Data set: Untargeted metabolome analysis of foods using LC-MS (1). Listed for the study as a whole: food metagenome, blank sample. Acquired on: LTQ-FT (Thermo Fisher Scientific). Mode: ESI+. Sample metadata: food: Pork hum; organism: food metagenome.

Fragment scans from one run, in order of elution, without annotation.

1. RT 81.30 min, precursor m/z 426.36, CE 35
143.81=0.048;150.83=0.069;156.91=0.072;163.09=0.060;184.26=0.055;195.58=0.065;223.21=0.078;227.18=0.050;243.09=0.053;247.12=0.132;255.16=0.177;265.24=0.526;269.00=0.208;281.36=0.057;283.14=0.295;297.26=0.185;311.27=0.148;313.11=0.043;342.22=0.066;367.28=1.000;386.90=0.041;417.27=0.206

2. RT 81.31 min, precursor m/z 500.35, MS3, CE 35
154.95=0.036;163.13=0.029;176.45=0.020;181.00=0.240;197.04=0.040;198.88=0.062;243.22=0.207;308.17=0.103;359.61=0.049;398.30=0.033;441.31=1.000;454.39=0.027;496.55=0.058

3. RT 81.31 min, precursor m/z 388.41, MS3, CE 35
116.99=0.328;129.14=0.348;130.94=1.000;132.05=0.393;132.95=0.553;143.03=0.381;144.18=0.386;145.19=0.340;147.13=0.354;154.98=0.408;171.14=0.690;173.23=0.478;174.04=0.396;175.13=0.361;176.02=0.500;185.97=0.450;188.10=0.535;224.30=0.313;226.47=0.473;227.16=0.377;230.38=0.332;314.42=0.512

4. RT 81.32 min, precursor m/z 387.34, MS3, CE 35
114.95=0.369;119.04=0.326;120.92=0.375;129.06=0.709;131.17=0.331;133.10=0.820;135.12=0.705;145.02=1.000;147.04=0.557;159.13=0.464;161.16=0.418;173.04=0.374;175.14=0.421;183.05=0.340;185.20=0.512;199.18=0.331;213.16=0.360;225.18=0.741;239.26=0.367;241.26=0.531;313.38=0.519;369.38=0.341

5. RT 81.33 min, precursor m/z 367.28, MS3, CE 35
125.12=0.046;127.60=0.057;157.07=0.042;227.26=0.083;247.33=0.186;255.18=0.274;265.05=1.000;269.33=0.241;283.27=0.571;311.22=0.364;325.04=0.045;330.94=0.179

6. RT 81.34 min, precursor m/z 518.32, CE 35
184.00=0.156;500.37=1.000

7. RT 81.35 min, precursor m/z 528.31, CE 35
313.37=0.010;387.35=0.894;388.35=1.000;510.21=0.071;511.39=0.071

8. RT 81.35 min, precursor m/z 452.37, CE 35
151.11=0.392;155.07=0.183;161.19=0.241;175.17=0.970;189.04=0.582;195.20=0.303;202.97=0.811;221.16=0.265;255.24=0.391;273.29=0.992;283.23=0.240;291.30=1.000;295.42=0.678;297.22=0.240;309.28=0.420;311.30=0.633;323.32=0.503;339.28=0.325;403.33=0.312;422.47=0.278;434.10=0.500;443.24=0.480

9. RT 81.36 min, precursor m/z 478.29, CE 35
245.24=0.020;263.24=0.032;306.23=0.017;321.06=0.012;337.38=0.495;343.42=0.012;417.12=0.028;460.19=1.000

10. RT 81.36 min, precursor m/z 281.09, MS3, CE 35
203.29=0.480;225.29=0.782;263.41=1.000

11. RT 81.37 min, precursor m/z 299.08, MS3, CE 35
166.67=0.446;245.31=1.000;281.41=0.883

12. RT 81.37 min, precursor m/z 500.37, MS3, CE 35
145.02=0.035;159.36=0.010;163.36=0.052;173.21=0.020;177.47=0.041;181.07=0.362;184.45=0.022;198.77=0.012;226.78=0.013;230.14=0.039;243.17=0.157;291.08=0.013;441.31=1.000

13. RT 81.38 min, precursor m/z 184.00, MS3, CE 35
60.11=0.057;86.01=1.000;125.03=0.430

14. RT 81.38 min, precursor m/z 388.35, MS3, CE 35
116.94=0.388;121.22=0.845;128.99=0.578;131.93=1.000;135.06=0.373;143.03=0.522;145.11=0.499;148.04=0.731;158.03=0.390;160.19=0.436;161.10=0.374;169.12=0.581;171.14=0.545;175.08=0.603;175.97=0.403;190.28=0.406;200.27=0.655;212.07=0.476;216.13=0.447;226.28=0.481;258.50=0.415;285.44=0.513

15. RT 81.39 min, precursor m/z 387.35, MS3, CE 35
131.20=0.468;157.10=0.309;158.81=0.834;161.16=0.304;168.97=0.694;175.35=0.309;195.14=0.695;199.19=1.000;213.27=0.597;239.07=0.455;253.12=0.482;313.45=0.728

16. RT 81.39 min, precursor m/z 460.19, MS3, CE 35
155.15=0.110;166.89=0.028;172.93=0.023;179.91=0.105;198.01=0.071;263.40=0.655;306.43=0.190;336.75=0.016;401.44=0.135;417.26=1.000;442.19=0.057

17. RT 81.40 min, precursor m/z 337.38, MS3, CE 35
106.79=0.474;109.18=0.527;133.18=0.359;135.05=0.655;147.12=0.514;149.17=0.844;153.07=0.185;160.91=0.397;162.97=0.328;164.91=0.433;175.17=1.000;177.35=0.193;193.29=0.509;201.14=0.234;221.30=0.347;227.04=0.372;235.16=0.561;240.04=0.232;245.26=0.751;249.34=0.249;263.42=0.543;319.14=0.554

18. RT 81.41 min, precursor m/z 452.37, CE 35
132.92=0.096;149.22=0.100;161.05=0.100;163.05=0.116;175.04=0.129;189.19=0.309;192.94=0.324;203.21=0.164;217.34=0.183;221.09=0.183;235.22=0.117;255.06=0.130;267.12=0.257;273.31=1.000;283.39=0.107;291.40=0.581;295.26=0.211;297.33=0.167;309.16=0.174;311.09=0.197;337.58=0.171;394.02=0.108

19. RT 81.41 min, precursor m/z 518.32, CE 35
184.03=0.124;447.29=0.014;459.43=0.010;500.41=1.000;501.36=0.010

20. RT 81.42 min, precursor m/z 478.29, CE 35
326.25=0.016;337.27=0.633;435.26=0.015;460.30=1.000

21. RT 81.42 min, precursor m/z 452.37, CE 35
147.06=0.212;161.03=0.375;167.08=0.233;175.10=0.285;177.12=0.245;189.26=0.346;203.29=0.427;207.18=0.275;217.29=0.271;221.35=0.252;231.24=0.226;235.08=0.273;241.13=0.308;269.12=0.288;273.30=1.000;283.25=0.231;291.44=0.341;297.17=0.542;311.24=0.285;323.40=0.190;337.22=0.289;393.37=0.199

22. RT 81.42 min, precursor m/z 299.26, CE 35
143.03=0.021;170.75=0.013;210.97=0.016;245.20=0.020;255.04=0.020;257.00=0.013;263.16=0.201;281.15=1.000;284.13=0.021

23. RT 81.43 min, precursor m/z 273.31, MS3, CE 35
106.10=1.000;155.49=0.978;232.67=0.541

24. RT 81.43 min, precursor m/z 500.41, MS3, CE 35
157.02=0.042;163.08=0.035;175.17=0.110;180.99=0.617;191.16=0.057;243.25=0.500;361.03=0.052;369.34=0.103;441.28=1.000;457.32=0.077;482.59=0.123;490.54=0.224

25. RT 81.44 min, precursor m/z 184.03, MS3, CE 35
86.07=1.000;124.80=0.252

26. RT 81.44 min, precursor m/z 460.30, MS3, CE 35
154.90=0.070;196.95=0.034;245.38=0.265;263.27=1.000;277.08=0.016;279.19=0.023;289.46=0.082;306.25=0.383;310.39=0.030;361.15=0.019;380.89=0.059;394.85=0.013;399.78=0.057;400.69=0.022;405.42=0.050;416.97=0.866;417.69=0.026;442.41=0.151

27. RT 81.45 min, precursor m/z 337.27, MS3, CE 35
104.90=0.257;107.30=0.130;108.95=0.351;121.02=0.964;123.20=0.566;124.93=0.324;133.15=0.418;139.17=0.174;163.08=0.278;175.24=0.846;177.26=0.615;182.37=0.109;195.15=1.000;204.48=0.303;207.14=0.119;245.47=0.941;249.23=0.260;263.34=0.702;319.42=0.196

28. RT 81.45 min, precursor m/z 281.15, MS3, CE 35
110.67=0.053;112.83=0.070;140.96=0.137;142.98=0.068;147.12=0.038;151.07=0.125;152.94=0.071;157.17=0.114;164.84=0.116;166.85=0.135;169.16=0.066;171.02=0.085;174.85=0.073;181.07=0.035;197.16=0.051;199.03=0.050;207.31=0.056;211.01=0.185;245.09=0.400;253.40=0.180;263.24=1.000;265.47=0.049

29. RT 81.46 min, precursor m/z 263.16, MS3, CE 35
81.17=0.037;88.93=0.041;118.95=0.038;127.03=0.025;132.91=0.034;135.03=0.059;137.20=0.171;140.75=0.112;163.09=0.050;165.08=0.226;175.12=0.166;176.79=0.047;189.01=0.152;191.24=0.016;245.19=1.000

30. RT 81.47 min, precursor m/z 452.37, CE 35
132.94=0.241;135.12=0.180;144.03=0.273;147.09=0.323;156.90=0.180;161.15=0.182;175.10=0.302;177.07=0.177;179.06=0.235;189.18=0.235;207.08=0.182;217.24=0.321;255.06=0.207;267.18=0.173;269.23=0.202;273.27=1.000;283.28=0.524;291.37=0.963;297.31=0.185;337.14=0.191;339.41=0.231;393.34=0.188

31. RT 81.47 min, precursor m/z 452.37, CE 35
147.05=0.251;156.85=0.208;160.99=0.269;165.00=0.147;171.09=0.170;175.08=0.345;189.02=0.252;193.32=0.283;203.23=0.357;207.18=0.169;217.23=0.231;235.30=0.231;250.97=0.180;255.31=0.255;273.22=1.000;274.23=0.222;283.22=0.337;291.34=0.629;292.19=0.214;295.17=0.187;337.29=0.151;393.40=0.445

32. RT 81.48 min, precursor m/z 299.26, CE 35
169.03=0.019;170.94=0.015;185.08=0.029;197.01=0.014;211.01=0.014;225.14=0.020;245.24=0.013;263.28=0.157;277.46=0.010;281.20=1.000;284.19=0.021;299.17=0.024

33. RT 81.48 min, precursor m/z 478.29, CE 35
263.37=0.019;337.40=0.426;416.98=0.026;417.67=0.010;460.18=1.000

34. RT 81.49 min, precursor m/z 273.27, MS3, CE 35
105.04=0.262;114.00=0.071;121.31=0.277;133.23=0.464;147.09=0.422;161.06=1.000;175.20=0.842;189.19=0.400;191.06=0.293

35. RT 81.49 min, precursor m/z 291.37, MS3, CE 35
121.00=0.232;135.08=1.000;235.20=0.471;273.23=0.481

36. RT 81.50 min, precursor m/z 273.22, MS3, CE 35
106.92=0.209;177.07=0.177;189.09=1.000;202.91=0.841;215.49=0.190

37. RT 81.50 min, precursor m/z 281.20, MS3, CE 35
96.84=0.033;110.98=0.016;125.09=0.032;129.10=0.054;139.22=0.057;140.77=0.013;152.80=0.014;157.01=0.022;165.10=0.053;167.13=0.038;179.06=0.058;183.07=0.058;185.26=0.035;199.05=0.031;207.01=0.028;217.27=0.015;219.03=0.041;226.08=0.052;238.80=0.025;245.31=0.195;253.25=0.018;263.15=1.000

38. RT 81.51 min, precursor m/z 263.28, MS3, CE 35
134.93=0.028;161.42=0.062;175.17=0.121;180.97=0.088;191.12=0.039;195.10=0.056;202.91=0.061;245.27=1.000

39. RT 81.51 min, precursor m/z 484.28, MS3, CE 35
147.03=0.019;154.88=0.014;161.30=0.015;175.24=0.028;180.00=0.024;197.00=0.041;213.18=0.021;259.10=0.076;269.41=0.159;275.02=0.022;283.08=0.040;287.24=1.000;301.43=0.037;330.38=0.222;357.12=0.014;361.30=0.053;400.30=0.032;432.10=0.011;441.30=0.946;466.57=0.071

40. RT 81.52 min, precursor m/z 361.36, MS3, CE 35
89.90=0.176;129.05=0.082;131.13=0.256;132.82=0.152;137.42=0.070;149.19=0.111;159.16=0.376;173.48=0.086;175.14=0.347;187.16=0.586;191.05=0.315;199.24=0.259;201.06=0.171;203.26=1.000;207.19=0.282;209.39=0.219;215.32=0.133;227.54=0.239;257.12=0.100;269.18=0.942;287.46=0.182;325.33=0.261

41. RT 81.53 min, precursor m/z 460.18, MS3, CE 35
140.17=0.011;154.99=0.015;164.97=0.014;167.07=0.019;187.33=0.097;191.09=0.019;197.95=0.052;245.19=0.495;259.37=0.018;263.17=1.000;282.74=0.137;306.22=0.349;321.46=0.041;324.40=0.020;331.14=0.023;334.95=0.039;356.29=0.042;385.23=0.061;417.13=0.597;442.42=0.021;443.34=0.084

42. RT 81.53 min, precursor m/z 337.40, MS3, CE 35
136.88=0.198;147.25=0.226;152.85=0.216;161.05=0.114;176.88=0.157;189.02=0.239;210.93=0.341;245.34=1.000;319.35=0.224

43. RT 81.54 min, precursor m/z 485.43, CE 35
158.08=0.033;310.49=0.024;364.47=0.012;382.30=0.015;408.48=0.275;426.43=1.000;427.50=0.023;467.49=0.043

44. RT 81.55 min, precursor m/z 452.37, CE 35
135.08=0.131;161.07=0.211;165.30=0.139;175.07=0.163;177.14=0.222;183.07=0.137;189.14=0.287;203.02=0.298;207.09=0.434;217.01=0.280;241.14=0.163;255.19=0.193;273.34=1.000;274.39=0.260;281.32=0.152;283.15=0.247;291.36=0.300;292.41=0.143;295.32=0.236;297.25=0.235;310.96=0.152;435.17=0.170

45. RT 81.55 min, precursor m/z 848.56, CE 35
239.13=0.049;313.22=0.065;560.41=0.065;587.41=0.045;588.61=0.082;712.58=0.027;716.57=0.062;724.51=0.031;730.52=0.099;787.75=0.084;789.81=0.156;794.30=0.032;812.28=0.299;830.64=1.000

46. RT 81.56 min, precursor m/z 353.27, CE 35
135.07=0.021;149.16=0.029;163.07=0.029;173.14=0.015;177.09=0.035;187.19=0.012;202.71=0.017;205.07=0.023;215.18=0.020;233.41=0.018;243.24=0.405;245.26=0.069;249.00=0.013;251.31=0.016;261.23=1.000;263.20=0.086;269.36=0.025;271.11=0.012;279.22=0.062;281.36=0.021;317.31=0.087;335.34=0.493

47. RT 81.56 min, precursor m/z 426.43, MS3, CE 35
125.05=0.031;139.89=0.021;158.05=0.926;240.31=0.014;293.03=0.047;310.31=0.271;328.20=0.293;362.63=0.030;390.46=0.027;408.51=1.000

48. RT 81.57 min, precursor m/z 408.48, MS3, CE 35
115.95=0.275;249.40=0.781;275.56=1.000;293.32=0.366;362.40=0.860;390.41=0.663

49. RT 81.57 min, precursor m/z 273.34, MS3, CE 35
109.31=0.221;119.04=0.371;132.95=0.147;135.06=0.214;147.08=0.369;149.23=0.414;163.12=0.054;179.15=0.141;203.14=0.284;217.13=1.000;231.07=0.108;253.71=0.544

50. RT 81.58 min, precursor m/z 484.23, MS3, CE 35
155.15=0.034;162.97=0.012;164.94=0.029;172.91=0.058;187.24=0.066;189.79=0.070;196.75=0.057;221.23=0.011;225.43=0.035;245.03=0.062;259.39=0.063;269.35=0.246;285.46=0.014;287.29=0.482;290.84=0.011;303.12=0.014;330.22=0.261;342.87=0.014;371.31=0.049;441.41=1.000;442.27=0.038;466.46=0.109

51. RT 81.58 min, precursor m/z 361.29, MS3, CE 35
116.96=0.119;118.98=0.265;129.08=0.157;130.95=0.079;149.26=0.170;155.38=0.070;163.01=0.063;177.17=0.080;184.99=0.270;189.38=0.062;197.18=0.143;199.04=0.384;201.07=0.121;203.07=0.036;209.02=0.122;212.93=0.615;241.47=0.072;256.96=0.441;269.18=1.000;281.52=0.120;287.19=0.214

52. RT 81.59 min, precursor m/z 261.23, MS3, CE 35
84.80=0.021;98.86=0.050;109.22=0.036;120.99=0.025;122.55=0.042;131.09=0.030;134.95=0.035;146.88=0.117;148.98=0.041;159.15=0.025;161.10=0.163;163.08=0.202;173.06=0.114;175.18=0.072;176.99=0.013;187.23=0.038;201.08=0.092;203.35=0.012;215.25=0.016;233.22=0.122;235.45=0.020;243.26=1.000

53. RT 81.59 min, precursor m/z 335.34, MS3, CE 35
138.74=0.054;145.17=0.061;146.86=0.107;149.18=0.128;161.07=0.067;163.26=0.092;173.16=0.168;185.11=0.132;187.02=0.126;191.08=0.077;195.25=0.101;232.64=0.073;243.23=0.403;246.34=0.058;261.23=0.540;269.11=0.089;277.32=0.194;279.31=0.156;291.61=0.098;293.19=0.210;303.10=0.102;317.33=1.000

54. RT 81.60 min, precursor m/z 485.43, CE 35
158.12=0.021;310.33=0.014;328.45=0.015;382.43=0.020;408.51=0.199;426.35=1.000;427.20=0.014;427.80=0.016;467.43=0.027

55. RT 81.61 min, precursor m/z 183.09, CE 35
110.94=0.015;128.98=0.090;146.96=0.460;164.90=1.000

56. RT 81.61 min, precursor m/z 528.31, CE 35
387.39=1.000;510.16=0.057

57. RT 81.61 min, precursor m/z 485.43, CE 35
158.06=0.015;365.24=0.026;377.66=0.013;380.31=0.019;408.53=0.159;409.42=0.317;426.45=0.568;427.50=1.000

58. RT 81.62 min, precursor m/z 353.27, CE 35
135.01=0.012;149.02=0.019;161.18=0.017;163.15=0.039;172.99=0.021;177.16=0.032;179.08=0.016;191.21=0.016;201.16=0.014;205.25=0.023;207.22=0.013;215.03=0.016;233.27=0.044;243.24=0.398;245.18=0.028;261.27=1.000;263.23=0.120;279.04=0.024;297.39=0.032;311.47=0.011;317.26=0.043;335.35=0.477

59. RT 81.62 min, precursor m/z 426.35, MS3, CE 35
158.05=0.563;212.01=0.032;310.41=0.144;328.34=0.314;362.25=0.018;366.53=0.022;380.38=0.077;408.44=1.000

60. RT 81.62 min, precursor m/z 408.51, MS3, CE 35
115.88=0.219;151.06=0.057;240.38=0.216;275.28=0.152;293.33=0.467;310.32=0.250;318.29=0.198;336.38=0.205;362.33=1.000;363.16=0.086;380.46=0.062;390.40=0.212
